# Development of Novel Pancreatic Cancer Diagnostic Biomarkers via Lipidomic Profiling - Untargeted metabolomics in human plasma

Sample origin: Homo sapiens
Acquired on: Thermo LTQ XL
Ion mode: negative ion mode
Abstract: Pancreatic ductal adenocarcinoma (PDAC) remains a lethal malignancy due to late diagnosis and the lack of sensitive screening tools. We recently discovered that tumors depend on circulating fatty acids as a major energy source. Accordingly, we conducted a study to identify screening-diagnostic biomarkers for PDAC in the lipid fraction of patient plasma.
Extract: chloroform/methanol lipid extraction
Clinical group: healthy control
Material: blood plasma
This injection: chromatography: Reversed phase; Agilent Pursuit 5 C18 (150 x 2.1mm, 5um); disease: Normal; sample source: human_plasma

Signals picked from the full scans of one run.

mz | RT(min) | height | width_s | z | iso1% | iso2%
359.3 | 4.47 | 1.1e5 | 3 | - | - | -
279.2 | 4.50 | 3.1e5 | 4 | - | - | -
313.3 | 4.50 | 2.8e5 | 25 | - | - | -
341.3 | 4.51 | 3.5e5 | 12 | 1 | 22 | -
271.2 | 4.51 | 8.3e4 | 22 | - | - | -
325.3 | 4.51 | 8.1e4 | 6 | - | - | -
367.3 | 4.51 | 8.0e4 | 3 | - | - | -
257.2 | 4.51 | 9.2e4 | 18 | - | - | -
243.2 | 4.51 | 7.9e4 | 11 | - | - | -
480.3 | 4.52 | 2.6e5 | 5 | - | - | -
329.2 | 4.52 | 1.2e5 | 3 | - | - | -
568.4 | 4.53 | 9.3e5 | 5 | 1 | 29 | -
558.3 | 4.54 | 7.9e4 | 3 | - | - | -
250.1 | 4.55 | 7.0e4 | 7 | - | - | -
173.1 | 4.56 | 1.5e5 | 10 | - | - | -
187.1 | 4.56 | 1.1e5 | 9 | - | - | -
229.2 | 4.56 | 9.7e4 | 11 | - | - | -
215.2 | 4.57 | 7.4e4 | 9 | - | - | -
201.1 | 4.58 | 8.2e4 | 9 | - | - | -
465.3 | 4.59 | 1.2e6 | 7 | 1 | 29 | -
367.3 | 4.59 | 5.7e4 | 5 | - | - | -
493.4 | 4.62 | 9.9e4 | 9 | - | - | -
103.0 | 4.64 | 6.8e4 | 5 | - | - | -
299.3 | 4.66 | 2.7e5 | 7 | - | - | -
327.3 | 4.71 | 3.8e5 | 6 | - | - | -
341.3 | 4.73 | 3.9e5 | 10 | - | - | -
255.2 | 4.73 | 2.8e5 | 4 | - | - | -
181.0 | 4.73 | 2.3e5 | 13 | - | - | -
313.3 | 4.73 | 2.0e5 | 11 | - | - | -
353.3 | 4.73 | 1.2e5 | 10 | - | - | -
367.3 | 4.73 | 1.2e5 | 10 | - | - | -
339.3 | 4.73 | 1.1e5 | 9 | - | - | -
381.3 | 4.73 | 1.1e5 | 11 | - | - | -
160.8 | 4.73 | 9.3e4 | 6 | - | - | -
162.8 | 4.73 | 9.0e4 | 6 | - | - | -
507.4 | 4.73 | 8.2e4 | 7 | - | - | -
175.0 | 4.73 | 8.0e4 | 5 | - | - | -
355.3 | 4.74 | 3.8e5 | 12 | 1 | 24 | -
325.3 | 4.74 | 1.0e5 | 6 | - | - | -
328.3 | 4.74 | 8.5e4 | 7 | - | - | -
113.0 | 4.81 | 9.2e5 | 15 | - | - | -
139.0 | 4.81 | 7.1e4 | 9 | - | - | -
281.2 | 4.82 | 6.9e5 | 3 | 1 | 18 | -
369.3 | 4.82 | 3.2e5 | 9 | - | - | -
383.4 | 4.82 | 1.7e5 | 15 | - | - | -
317.2 | 4.82 | 1.3e5 | 4 | - | - | -
342.3 | 4.82 | 8.0e4 | 10 | - | - | -
395.4 | 4.82 | 7.4e4 | 5 | - | - | -
249.0 | 4.85 | 1.9e5 | 13 | - | - | -
334.3 | 4.85 | 1.3e5 | 3 | - | - | -
397.4 | 4.85 | 1.0e5 | 10 | - | - | -
393.3 | 4.87 | 1.4e5 | 4 | - | - | -
257.2 | 4.89 | 7.2e4 | 25 | - | - | -
377.3 | 4.97 | 9.2e5 | 5 | 1 | 19 | -
379.3 | 4.97 | 3.0e5 | 5 | - | - | -
387.3 | 4.97 | 1.5e5 | 4 | - | - | -
404.3 | 4.97 | 1.3e5 | 4 | - | - | -
346.2 | 5.00 | 3.1e5 | 5 | 1 | 19 | -
103.0 | 5.00 | 9.6e4 | 44 | - | - | -
564.3 | 5.01 | 2.7e5 | 5 | 1 | 36 | -
215.2 | 5.06 | 5.8e4 | 15 | - | - | -
201.1 | 5.08 | 6.7e4 | 23 | - | - | -
173.1 | 5.11 | 1.0e5 | 23 | - | - | -
229.2 | 5.12 | 7.5e4 | 24 | - | - | -
187.1 | 5.12 | 7.0e4 | 20 | - | - | -
250.1 | 5.13 | 5.0e4 | 12 | - | - | -
243.2 | 5.15 | 7.0e4 | 7 | - | - | -
215.2 | 5.16 | 5.2e4 | 4 | - | - | -
213.0 | 5.22 | 4.3e4 | 7 | - | - | -
447.4 | 5.27 | 5.4e4 | 5 | - | - | -
397.4 | 5.28 | 1.3e5 | 25 | - | - | -
283.3 | 5.28 | 1.2e5 | 4 | - | - | -
433.3 | 5.28 | 5.4e4 | 7 | - | - | -
405.3 | 5.28 | 4.9e4 | 8 | - | - | -
381.3 | 5.28 | 4.9e4 | 4 | - | - | -
411.4 | 5.29 | 1.1e5 | 17 | - | - | -
165.0 | 5.29 | 5.1e4 | 6 | - | - | -
341.3 | 5.30 | 8.6e4 | 23 | - | - | -
372.3 | 5.31 | 9.6e4 | 4 | - | - | -
139.0 | 5.31 | 7.8e4 | 26 | - | - | -
353.3 | 5.31 | 5.6e4 | 5 | - | - | -
201.1 | 5.34 | 5.8e4 | 4 | - | - | -
173.1 | 5.35 | 8.3e4 | 3 | - | - | -
215.1 | 5.35 | 5.8e4 | 48 | - | - | -
257.2 | 5.39 | 9.0e4 | 16 | - | - | -
187.1 | 5.40 | 8.4e4 | 15 | - | - | -
173.1 | 5.41 | 1.2e5 | 7 | - | - | -
201.1 | 5.41 | 8.1e4 | 13 | - | - | -
271.2 | 5.41 | 7.7e4 | 17 | - | - | -
313.3 | 5.41 | 6.7e4 | 35 | - | - | -
369.3 | 5.42 | 1.7e5 | 15 | - | - | -
229.2 | 5.42 | 1.0e5 | 8 | - | - | -
243.2 | 5.42 | 9.6e4 | 13 | - | - | -
243.2 | 5.42 | 7.3e4 | 74 | - | - | -
215.2 | 5.42 | 6.8e4 | 16 | - | - | -
425.4 | 5.42 | 5.3e4 | 21 | - | - | -
293.2 | 5.43 | 4.8e4 | 6 | - | - | -
229.2 | 5.47 | 9.3e4 | 8 | - | - | -
173.1 | 5.48 | 9.8e4 | 30 | - | - | -
187.1 | 5.48 | 9.3e4 | 52 | - | - | -
